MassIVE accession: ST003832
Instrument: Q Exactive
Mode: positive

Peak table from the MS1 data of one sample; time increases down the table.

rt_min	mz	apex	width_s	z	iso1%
4.39	792.554	1.2e5	25	-	-
4.39	574.068	1.1e5	16	-	-
4.39	675.542	1.0e5	50	-	-
4.39	290.095	7.8e4	22	-	-
4.41	840.642	1.4e5	55	-	-
4.41	771.606	1.3e5	62	-	-
4.44	636.193	5.8e5	21	1	30
4.44	832.584	4.6e5	52	1	57
4.44	774.598	3.9e5	62	1	49
4.44	87.399	2.4e5	10	-	-
4.44	617.149	2.0e5	19	-	-
4.44	862.624	1.9e5	55	-	-
4.44	87.623	1.7e5	64	-	-
4.44	800.614	1.6e5	34	-	-
4.44	81.394	1.5e5	62	-	-
4.44	700.570	1.3e5	49	-	-
4.44	229.154	1.3e5	34	-	-
4.44	466.135	8.8e4	16	-	-
4.44	860.612	8.7e4	15	-	-
4.44	266.067	8.6e4	28	-	-
4.46	834.599	4.6e5	59	1	54
4.46	540.195	4.4e5	13	-	-
4.46	794.604	4.4e5	55	-	-
4.46	719.576	4.3e5	46	-	-
4.46	806.568	4.1e5	44	1	51
4.46	568.189	4.0e5	27	-	-
4.46	84.508	3.8e5	61	-	-
4.46	772.582	3.7e5	47	-	-
4.46	399.113	3.7e5	38	-	-
4.46	584.184	3.6e5	18	-	-
4.46	574.157	3.5e5	16	-	-
4.46	604.167	3.4e5	19	-	-
4.46	815.634	3.1e5	59	-	-
4.46	705.582	3.0e5	56	-	-
4.46	600.216	3.0e5	25	-	-
4.46	769.591	2.8e5	58	-	-
4.46	798.633	2.7e5	65	1	54
4.46	838.629	2.7e5	50	1	56
4.46	176.121	2.6e5	10	-	-
4.46	118.065	2.5e5	25	-	-
4.46	773.622	2.4e5	55	-	-
4.46	780.551	2.2e5	49	-	-
4.46	596.184	2.2e5	21	-	-
4.46	634.178	2.2e5	15	-	-
4.46	207.113	2.1e5	21	-	-
4.46	644.205	1.9e5	16	-	-
4.46	175.116	1.8e5	21	-	-
4.46	617.187	1.8e5	30	-	-
4.46	84.620	1.8e5	52	-	-
4.46	384.771	1.7e5	37	-	-
4.46	174.107	1.7e5	24	-	-
4.46	635.196	1.4e5	15	-	-
4.46	398.150	1.3e5	10	-	-
4.46	246.060	1.3e5	18	-	-
4.46	557.166	1.2e5	18	-	-
4.46	815.694	1.2e5	55	-	-
4.46	811.298	1.2e5	13	-	-
4.46	87.511	1.2e5	62	-	-
4.46	522.356	1.1e5	64	-	-
4.46	583.186	1.0e5	10	-	-
4.46	767.576	9.8e4	21	-	-
4.46	90.066	9.1e4	7	-	-
4.46	84.284	8.8e4	43	-	-
4.49	111.081	4.3e5	22	-	-
4.49	730.537	3.9e5	49	1	55
4.49	614.194	3.9e5	21	-	-
4.49	140.079	3.6e5	19	-	-
4.49	530.168	3.2e5	19	-	-
4.49	217.140	2.8e5	24	-	-
4.49	131.049	2.8e5	21	-	-
4.49	590.189	2.7e5	22	-	-
4.49	261.071	2.5e5	36	-	-
4.49	756.552	2.5e5	50	1	47
4.49	627.212	2.4e5	27	-	-
4.49	704.524	2.3e5	46	1	49
4.49	724.526	2.2e5	67	1	51
4.49	393.159	2.1e5	44	-	-
4.49	149.060	2.1e5	22	-	-
4.49	830.568	1.9e5	53	1	51
4.49	586.158	1.7e5	19	-	-
4.49	539.199	1.7e5	33	-	-
4.49	500.185	1.7e5	27	-	-
4.49	152.108	1.6e5	21	-	-
4.49	645.221	1.5e5	12	-	-
4.49	796.582	1.4e5	68	-	-
4.49	388.123	1.3e5	9	-	-
4.49	87.735	8.9e4	41	-	-
4.51	411.113	4.1e5	56	-	-
4.51	511.158	3.9e5	50	-	-
4.51	650.210	3.5e5	24	-	-
4.51	184.073	2.9e5	56	-	-
4.51	338.341	2.8e5	47	-	-
4.51	627.176	2.7e5	19	-	-
4.51	103.054	2.3e5	21	-	-
4.51	510.212	2.0e5	33	-	-
4.51	154.098	2.0e5	24	-	-
4.51	199.116	2.0e5	21	-	-
4.51	602.240	1.8e5	62	-	-
4.51	465.151	1.6e5	62	-	-
4.51	190.086	1.4e5	22	-	-
4.51	792.588	1.3e5	55	-	-
4.51	171.103	1.3e5	16	-	-
4.51	732.584	1.1e5	15	-	-
4.51	649.212	1.1e5	24	-	-
4.51	721.591	1.1e5	47	-	-
4.51	91.054	1.0e5	27	-	-
4.54	221.121	5.7e5	44	-	-
4.54	576.172	5.5e5	24	-	-
4.54	836.613	4.9e5	59	1	45
4.54	735.571	3.6e5	49	-	-
4.54	378.083	3.5e5	37	-	-
4.54	558.164	2.8e5	22	-	-
4.54	243.183	2.8e5	22	-	-
4.54	158.090	2.7e5	22	-	-
4.54	166.094	2.0e5	22	-	-
4.54	423.129	1.9e5	56	-	-
4.54	166.092	1.7e5	19	-	-
4.54	425.129	1.6e5	50	-	-
4.54	556.189	1.5e5	16	-	-
4.54	296.114	1.4e5	25	-	-
4.54	842.659	1.4e5	47	-	-
4.54	682.218	1.3e5	25	-	-
4.54	659.239	1.2e5	19	-	-
4.54	599.219	1.1e5	33	-	-
4.54	420.201	1.0e5	9	-	-
4.54	278.087	9.9e4	25	-	-
4.54	78.174	9.5e4	62	-	-
4.56	430.125	1.7e5	40	-	-
4.56	766.572	1.5e5	62	-	-
4.56	546.163	1.4e5	21	-	-
4.56	202.090	1.4e5	52	-	-
4.56	567.192	1.3e5	27	-	-
4.56	811.665	1.2e5	21	-	-
4.56	575.176	1.2e5	27	-	-
4.56	792.553	1.0e5	9	-	-
4.59	176.107	2.9e5	13	-	-
4.59	166.080	2.3e5	13	-	-
4.59	439.124	1.4e5	74	-	-
4.59	129.100	1.2e5	9	-	-
4.59	249.108	1.2e5	24	-	-
4.59	158.045	1.1e5	46	-	-
4.59	156.066	9.2e4	10	-	-
4.61	660.236	3.5e5	30	-	-
4.61	176.122	2.6e5	24	-	-
4.61	856.582	1.3e5	53	-	-
4.61	368.099	1.0e5	21	-	-
4.61	248.170	8.0e4	9	-	-
4.64	701.555	2.1e5	52	-	-
4.64	213.160	1.0e5	161	-	-
4.64	354.103	9.9e4	12	-	-
4.64	227.139	9.8e4	19	-	-
4.64	248.076	9.2e4	57	-	-
4.66	524.371	2.5e5	59	-	-
4.66	235.092	1.3e5	39	-	-
4.69	289.102	5.5e5	33	-	-
4.69	205.051	1.3e5	53	-	-
4.69	189.059	1.3e5	73	-	-
4.69	348.092	1.2e5	43	-	-
4.69	651.213	1.0e5	12	-	-
4.71	290.086	2.4e5	112	-	-
4.71	436.108	1.3e5	39	-	-
4.71	524.140	1.1e5	31	-	-
4.71	423.092	1.1e5	7	-	-
4.71	223.092	1.0e5	61	-	-
4.71	435.182	1.0e5	18	-	-
4.71	246.060	8.9e4	10	-	-
4.71	377.087	8.4e4	13	-	-
4.71	198.087	7.2e4	15	-	-
4.73	353.116	2.8e5	45	-	-
4.73	242.066	1.8e5	34	-	-
4.73	187.108	1.6e5	37	-	-
4.73	272.087	8.5e4	40	-	-
4.76	176.071	1.8e5	59	-	-
4.76	244.081	1.0e5	51	-	-
4.78	274.122	9.4e4	12	-	-
4.78	233.113	8.6e4	21	-	-
4.81	304.113	5.7e5	24	-	-
4.81	160.043	4.8e5	58	-	-
4.81	231.097	3.9e5	25	-	-
4.81	218.102	2.3e5	30	-	-
4.81	260.076	2.3e5	42	-	-
4.81	600.157	2.2e5	55	-	-
4.81	434.079	1.8e5	37	-	-
4.81	139.098	1.2e5	24	-	-
4.81	180.095	1.2e5	22	-	-
4.81	518.187	1.1e5	68	-	-
4.81	376.087	1.1e5	16	-	-
4.81	202.180	1.1e5	72	-	-
4.81	139.050	1.1e5	92	-	-
4.81	321.081	1.0e5	36	-	-
4.81	443.059	1.0e5	86	-	-
4.81	520.187	9.9e4	19	-	-
4.81	523.205	9.3e4	21	-	-
4.81	256.175	8.6e4	25	-	-
4.81	332.133	8.2e4	10	-	-
4.83	540.137	1.8e5	31	-	-
4.83	449.049	1.6e5	46	-	-
4.83	318.081	1.1e5	39	-	-
4.83	228.048	1.1e5	55	-	-
4.83	168.123	1.1e5	63	-	-
4.83	460.087	1.0e5	33	-	-
4.83	178.159	8.6e4	75	-	-
4.83	180.080	7.6e4	12	-	-
4.86	529.095	1.4e5	60	-	-
4.86	142.050	1.3e5	75	-	-
4.86	103.039	9.5e4	36	-	-
4.86	228.123	8.5e4	67	-	-
4.86	276.071	6.6e4	12	-	-
4.88	229.082	2.2e5	30	-	-
4.88	118.050	1.4e5	73	-	-
4.88	429.080	1.3e5	34	-	-
4.88	615.168	9.0e4	45	-	-
4.88	616.151	7.8e4	10	-	-
4.91	558.144	2.5e5	22	-	-
4.91	508.116	8.8e4	42	-	-
4.93	197.092	3.0e5	66	-	-
4.93	432.079	2.9e5	55	-	-
4.93	200.176	1.6e5	19	-	-
4.93	491.060	1.0e5	55	-	-
4.96	166.097	2.3e5	103	-	-
4.96	239.175	9.6e4	57	-	-
4.96	170.118	9.0e4	95	-	-
4.96	212.164	8.6e4	19	-	-
4.96	147.092	7.5e4	63	-	-
4.96	227.183	6.5e4	12	-	-
4.96	126.074	6.2e4	7	-	-
4.98	202.071	3.8e5	28	-	-
4.98	343.063	1.1e5	34	-	-
5.01	512.178	1.2e5	43	-	-
5.01	132.066	8.3e4	31	-	-
5.01	421.153	7.2e4	19	-	-
5.01	300.201	6.1e4	10	-	-
5.03	248.095	1.2e5	25	-	-
5.03	633.251	1.2e5	34	-	-
5.03	537.198	9.9e4	19	-	-
5.06	250.092	3.4e5	24	-	-
5.06	174.089	2.3e5	15	-	-
5.06	172.153	9.9e4	213	-	-
5.06	514.157	9.1e4	28	-	-
5.06	254.087	8.8e4	31	-	-
5.06	569.210	8.2e4	30	-	-
5.08	523.181	3.2e5	51	-	-
5.08	137.071	2.7e5	27	-	-
5.08	466.200	1.6e5	19	-	-
5.08	545.211	1.2e5	18	-	-
5.11	232.081	2.6e5	28	-	-
5.11	173.085	1.4e5	18	-	-
5.11	138.091	9.0e4	49	-	-
5.11	196.126	6.8e4	19	-	-
5.13	602.210	5.9e5	52	1	27
5.13	549.206	5.6e5	31	1	16
5.13	747.319	5.5e5	42	1	37
5.13	538.194	4.5e5	21	1	28
5.13	531.195	4.2e5	52	1	21
5.13	754.335	3.8e5	42	1	26
5.13	623.241	3.5e5	40	1	23
5.13	570.183	3.4e5	52	1	29
5.13	337.160	3.2e5	39	-	-
5.13	638.206	3.0e5	45	1	34
5.13	615.228	2.7e5	39	-	-
5.13	554.188	2.5e5	21	-	-
5.13	590.219	1.6e5	45	-	-
5.13	209.092	1.6e5	30	-	-
5.13	577.200	1.4e5	49	-	-
5.13	561.205	1.3e5	10	-	-
5.13	551.177	1.2e5	28	-	-
5.13	559.189	1.0e5	46	-	-
5.13	556.168	9.9e4	36	-	-
5.13	674.278	8.2e4	27	-	-
5.13	164.143	7.9e4	57	-	-
5.13	237.169	7.3e4	58	-	-
5.16	541.192	3.5e5	33	-	-
5.16	496.183	2.8e5	49	1	25
5.16	541.216	1.5e5	60	-	-
5.16	548.209	1.3e5	27	-	-
5.16	746.323	1.3e5	39	-	-
5.16	530.198	1.1e5	46	-	-
5.16	657.179	9.7e4	30	-	-
5.16	227.139	8.9e4	63	-	-
5.16	622.244	8.4e4	39	-	-
5.16	393.122	8.1e4	30	-	-
5.16	198.087	8.1e4	15	-	-
5.16	680.298	7.8e4	10	-	-
5.16	156.066	7.6e4	22	-	-
5.16	332.331	7.1e4	25	-	-
5.16	582.183	6.8e4	33	-	-
5.16	144.102	5.5e4	18	-	-
5.18	552.173	2.9e5	49	-	-
5.18	132.096	2.0e5	10	-	-
5.18	387.187	1.0e5	31	-	-
5.18	495.184	9.9e4	46	-	-
5.18	132.062	9.6e4	16	-	-
5.18	180.095	6.1e4	13	-	-
5.21	286.139	1.4e5	88	-	-
5.21	162.113	1.2e5	25	-	-
5.21	673.281	1.1e5	37	-	-
5.21	296.097	9.9e4	31	-	-
5.21	753.338	9.7e4	40	-	-
5.21	440.193	6.2e4	28	-	-
5.21	133.108	5.7e4	12	-	-
5.21	483.162	5.4e4	19	-	-
5.21	739.323	5.3e4	12	-	-
5.23	583.202	4.2e5	46	-	-
5.23	173.128	1.8e5	57	-	-
5.23	180.146	1.1e5	58	-	-
5.23	258.108	1.0e5	51	-	-
5.23	243.097	7.0e4	21	-	-
5.23	455.132	5.3e4	13	-	-
5.28	230.113	2.3e5	21	-	-
5.28	281.134	1.8e5	61	-	-
5.28	306.099	7.1e4	33	-	-
5.31	132.100	3.7e5	25	-	-
5.33	86.060	1.9e5	64	-	-
5.33	645.224	1.1e5	48	-	-
5.33	711.186	6.4e4	7	-	-
5.33	689.203	5.1e4	7	-	-
5.38	344.177	1.4e5	36	-	-
5.38	381.130	9.4e4	52	-	-
5.38	172.106	8.7e4	22	-	-
5.38	139.087	8.7e4	95	-	-
5.38	105.954	7.2e4	46	-	-
5.38	624.030	7.1e4	25	-	-
5.38	245.026	6.7e4	28	-	-
5.38	371.315	6.0e4	13	-	-
5.38	128.034	4.8e4	6	-	-
5.41	326.125	4.6e5	36	1	11
5.41	256.092	3.6e5	58	-	-
5.41	176.139	9.4e4	22	-	-
5.41	325.129	9.3e4	30	-	-
5.41	543.065	7.4e4	18	-	-
5.41	528.173	6.5e4	7	-	-
5.41	190.050	5.9e4	28	-	-
5.41	363.103	5.6e4	9	-	-
5.43	188.075	8.1e4	21	-	-
5.43	309.227	7.3e4	21	-	-
5.46	426.104	9.9e4	19	-	-
5.46	228.232	5.9e4	13	-	-
5.48	205.126	2.2e5	24	-	-
5.51	190.107	1.6e5	131	-	-
5.51	147.055	7.3e4	43	-	-
5.51	202.090	6.8e4	31	-	-
5.53	144.066	1.6e5	201	-	-
5.53	130.086	1.2e5	19	-	-
5.53	145.050	1.2e5	36	-	-
5.53	240.071	1.1e5	18	-	-
5.53	734.307	1.0e5	43	-	-
5.53	619.235	8.2e4	45	-	-
5.53	127.073	7.4e4	12	-	-
5.53	114.074	7.3e4	49	-	-
5.53	421.153	6.8e4	21	-	-
5.53	340.104	6.7e4	18	-	-
5.53	139.076	6.3e4	12	-	-
5.53	137.035	6.0e4	19	-	-
5.53	564.224	6.0e4	24	-	-
5.53	170.064	5.7e4	27	-	-
5.56	168.066	9.5e4	87	-	-
5.56	207.124	7.9e4	58	-	-
5.56	483.162	7.9e4	24	-	-
5.56	128.101	7.3e4	25	-	-
5.56	218.085	6.6e4	15	-	-
5.56	149.071	6.2e4	18	-	-
5.58	116.071	1.4e5	37	-	-
5.58	198.076	9.2e4	85	-	-
5.58	173.048	7.9e4	12	-	-
5.58	207.061	7.7e4	22	-	-
5.58	221.121	7.6e4	31	-	-
5.58	497.187	7.3e4	18	-	-
5.58	553.175	5.7e4	10	-	-
5.61	130.159	4.7e5	31	-	-
5.61	733.303	2.8e5	45	-	-
5.61	130.061	2.7e5	55	-	-
5.61	133.099	2.6e5	37	-	-
5.61	367.085	2.5e5	27	-	-
5.61	138.122	1.1e5	57	-	-
5.61	75.055	7.0e4	34	-	-
5.61	739.322	6.5e4	13	-	-
5.61	101.060	6.5e4	24	-	-
5.63	155.045	3.8e5	36	-	-
5.63	447.091	2.9e5	73	-	-
5.63	687.297	2.3e5	46	-	-
5.63	609.226	2.0e5	52	-	-
5.63	134.106	1.7e5	58	-	-
5.63	208.064	1.6e5	83	-	-
5.63	624.190	1.5e5	54	-	-
5.63	601.213	1.1e5	49	-	-
5.63	139.113	1.1e5	18	-	-
5.63	268.172	1.0e5	43	-	-
5.63	189.051	8.4e4	16	-	-
5.63	275.123	7.9e4	27	-	-
5.63	454.172	7.0e4	9	-	-
5.63	347.108	6.3e4	15	-	-
5.66	563.221	3.5e5	46	-	-
5.66	420.149	3.5e5	60	-	-
5.66	245.065	2.8e5	31	-	-
5.66	555.208	2.0e5	51	-	-
5.66	694.315	1.4e5	46	-	-
5.66	91.107	1.2e5	30	-	-
5.66	732.307	1.0e5	18	-	-
5.66	715.293	9.2e4	48	-	-
5.66	173.063	6.5e4	12	-	-
